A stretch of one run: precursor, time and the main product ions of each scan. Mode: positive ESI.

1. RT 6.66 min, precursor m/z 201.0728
-----
129.072,11
151.039,14
160.959,10
169.054,18
176.974,14
178.057,100
183.950,9
187.064,76
189.054,17
201.075,90
-----

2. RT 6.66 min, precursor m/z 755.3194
-----
267.099,100
268.102,16
285.108,25
286.114,5
395.152,10
395.654,7
508.204,18
508.702,10
511.210,22
512.213,8
-----

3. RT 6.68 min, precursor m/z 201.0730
-----
114.969,18
176.974,27
178.056,66
182.081,16
182.204,18
187.063,100
189.054,19
192.222,26
198.072,15
201.075,24
-----

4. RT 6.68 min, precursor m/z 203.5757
-----
95.069,9
133.105,10
160.018,18
178.059,77
187.062,100
190.064,74
192.034,12
192.065,11
201.071,64
201.207,11
-----

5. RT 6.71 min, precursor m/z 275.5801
-----
168.039,9
211.980,10
219.064,16
229.086,9
234.953,10
255.072,21
264.072,100
265.073,15
266.066,10
273.080,21
-----

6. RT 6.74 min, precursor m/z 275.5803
-----
133.061,15
161.062,14
165.056,11
219.066,100
220.070,18
221.117,18
229.086,12
252.958,12
264.074,44
273.083,16
-----

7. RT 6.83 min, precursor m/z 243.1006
-----
115.055,15
131.049,28
173.060,18
175.037,20
187.040,15
189.054,74
201.022,14
201.048,26
213.047,20
243.099,100
-----

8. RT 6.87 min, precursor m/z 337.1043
-----
188.920,7
232.000,7
235.174,6
290.881,6
294.926,6
306.908,8
308.911,13
316.102,8
335.230,6
337.102,100
-----

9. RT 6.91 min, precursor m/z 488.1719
-----
189.058,4
201.043,5
203.072,5
244.059,34
245.063,7
272.056,72
273.060,13
470.158,4
471.179,6
488.172,100
-----

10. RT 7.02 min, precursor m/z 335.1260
-----
169.072,8
189.053,41
231.097,15
292.041,10
293.354,7
295.178,7
295.943,9
312.890,8
312.928,8
335.121,100
-----

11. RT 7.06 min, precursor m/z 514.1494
-----
189.054,11
201.049,9
243.098,15
244.060,34
272.055,39
273.061,29
274.068,5
313.142,5
471.164,9
514.149,100
-----

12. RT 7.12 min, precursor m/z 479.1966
-----
91.054,40
105.035,10
130.065,39
217.089,19
218.097,47
219.098,16
236.108,100
237.100,9
251.072,56
358.145,87
-----

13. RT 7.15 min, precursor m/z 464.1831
-----
177.049,7
222.086,18
240.106,7
265.084,87
266.090,13
334.297,8
350.849,5
435.479,6
454.986,5
464.181,100
-----

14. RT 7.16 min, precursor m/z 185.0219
-----
119.972,12
132.034,10
133.040,10
143.996,14
161.037,100
163.005,15
164.210,12
170.039,42
179.048,30
182.046,21
-----

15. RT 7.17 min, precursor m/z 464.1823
-----
213.055,9
222.086,9
265.027,9
265.085,61
304.066,8
367.164,8
424.432,9
442.659,8
448.051,8
464.178,100
-----

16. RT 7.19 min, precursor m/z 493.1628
-----
86.097,4
251.063,9
265.080,25
354.155,6
373.846,4
426.099,4
452.026,5
465.828,4
491.319,6
493.161,100
-----

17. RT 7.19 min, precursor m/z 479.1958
-----
91.057,22
130.066,12
218.095,29
219.099,10
236.105,100
237.108,8
251.071,22
358.140,23
359.146,20
476.272,12
-----

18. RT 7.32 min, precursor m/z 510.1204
-----
265.087,14
394.119,11
395.116,10
439.110,9
446.846,10
465.115,26
482.071,9
482.129,67
483.128,14
510.119,100
-----

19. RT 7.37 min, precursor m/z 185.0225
-----
101.944,23
125.042,23
143.959,22
152.027,19
160.990,26
161.009,19
161.039,67
162.047,20
170.044,100
179.047,36
-----

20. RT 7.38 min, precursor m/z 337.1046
-----
202.971,7
214.043,7
250.874,6
285.862,6
307.117,9
310.117,8
321.089,6
323.702,6
327.064,6
337.106,100
-----

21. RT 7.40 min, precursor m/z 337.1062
-----
94.070,7
107.083,10
195.058,16
276.130,8
276.207,8
288.995,9
292.093,7
295.232,9
299.855,8
337.104,100
-----

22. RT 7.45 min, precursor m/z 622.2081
-----
517.153,5
518.162,5
534.155,36
535.164,8
548.173,19
549.175,33
550.180,10
551.205,6
604.203,7
622.208,100
-----

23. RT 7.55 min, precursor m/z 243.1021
-----
89.943,10
159.038,9
173.058,13
175.036,8
187.047,8
189.053,39
201.049,12
204.081,9
239.993,8
243.099,100
-----

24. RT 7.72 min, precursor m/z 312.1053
-----
149.059,72
215.030,36
215.069,27
251.062,25
257.081,100
259.099,26
271.086,32
280.084,71
288.085,22
310.309,38
-----

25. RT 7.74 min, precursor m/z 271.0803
-----
159.036,15
168.045,14
168.993,12
177.044,13
197.052,15
246.793,15
247.757,15
262.076,44
268.900,11
271.077,100
-----

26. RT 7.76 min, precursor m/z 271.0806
-----
115.104,12
168.042,10
190.962,11
225.095,11
242.060,7
247.032,7
258.197,7
262.075,18
265.301,7
271.081,100
-----

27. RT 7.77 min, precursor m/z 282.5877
-----
168.043,3
177.047,3
182.070,3
197.096,3
210.066,5
225.095,4
262.074,22
271.080,100
272.083,6
280.085,42
-----

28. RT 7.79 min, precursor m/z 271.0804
-----
168.041,17
181.066,15
182.068,18
210.064,26
212.081,14
224.082,21
262.073,63
265.078,17
268.937,16
271.081,100
-----

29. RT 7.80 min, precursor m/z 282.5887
-----
153.068,4
155.086,4
177.048,4
189.056,4
210.068,6
225.091,5
262.073,26
271.081,100
272.080,6
280.087,36
-----

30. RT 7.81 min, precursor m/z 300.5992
-----
168.044,4
177.049,6
187.043,6
227.069,4
243.060,5
262.079,21
271.081,39
276.933,6
280.085,44
289.090,100
-----

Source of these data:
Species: Citrus sinensis
MS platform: maXis 4G
Preparation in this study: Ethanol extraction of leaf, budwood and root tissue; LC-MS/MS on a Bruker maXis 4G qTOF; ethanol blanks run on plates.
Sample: disease rating: 3; strain: Parson Brown scion; health: Sick; setting: orchard grove; material: Roots; genotype: rootstock Sour Orange; extract: ethanol
Study: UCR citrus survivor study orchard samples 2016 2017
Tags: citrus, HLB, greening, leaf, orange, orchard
